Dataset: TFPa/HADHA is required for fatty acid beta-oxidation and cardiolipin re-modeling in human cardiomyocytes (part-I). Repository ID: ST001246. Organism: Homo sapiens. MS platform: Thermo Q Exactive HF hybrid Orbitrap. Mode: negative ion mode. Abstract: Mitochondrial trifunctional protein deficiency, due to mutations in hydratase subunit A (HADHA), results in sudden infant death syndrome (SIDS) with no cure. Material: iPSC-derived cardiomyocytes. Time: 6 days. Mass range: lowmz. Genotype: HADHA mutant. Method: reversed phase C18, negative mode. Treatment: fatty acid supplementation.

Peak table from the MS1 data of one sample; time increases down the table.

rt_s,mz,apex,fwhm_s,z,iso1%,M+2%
263,122.9683,1.5e5,3,-,-,-
263,136.8905,1.5e5,3,-,-,-
263,369.1590,1.2e5,5,-,-,-
264,344.1354,7.0e5,29,1,20,-
264,967.5543,5.9e5,6,1,59,-
264,325.1842,3.1e5,8,1,17,-
264,953.5381,2.3e5,4,-,-,-
264,465.3262,1.7e5,2,-,-,-
264,294.1794,1.4e5,3,-,-,-
265,985.4764,9.6e5,5,1,58,31
265,525.4637,5.2e5,6,1,42,-
265,540.4830,3.3e5,6,-,-,-
265,849.5651,1.7e5,2,-,-,-
265,253.2170,1.3e5,7,-,-,-
265,297.2433,1.2e5,5,-,-,-
266,212.0933,2.8e5,18,-,-,-
266,539.4795,9.2e5,5,-,-,-
266,221.3877,6.7e5,5,-,-,-
266,221.3945,3.7e5,5,-,-,-
266,221.6385,3.4e5,5,-,-,-
266,311.1687,2.2e5,6,-,-,-
266,135.0347,2.0e5,19,-,-,-
266,221.6454,1.8e5,4,-,-,-
266,215.8978,1.7e5,22,-,-,-
266,886.0156,1.5e5,5,-,-,-
266,339.1999,1.4e5,8,-,-,-
267,863.5575,7.8e5,9,-,-,-
267,212.0205,7.5e5,7,1,8,-
267,703.5519,1.5e5,3,-,-,-
268,777.5779,3.6e5,4,1,50,-
268,736.4935,2.1e5,3,-,-,-
268,417.3221,1.7e5,8,-,-,-
268,508.3759,1.5e5,3,-,-,-
268,383.1745,1.4e5,6,-,-,-
268,473.2823,1.3e5,6,-,-,-
268,465.4312,2.4e5,5,-,-,-
268,359.1533,1.7e5,8,-,-,-
268,672.4162,1.5e5,8,-,-,-
268,255.0726,1.3e5,12,-,-,-
269,824.5459,5.7e5,3,-,-,-
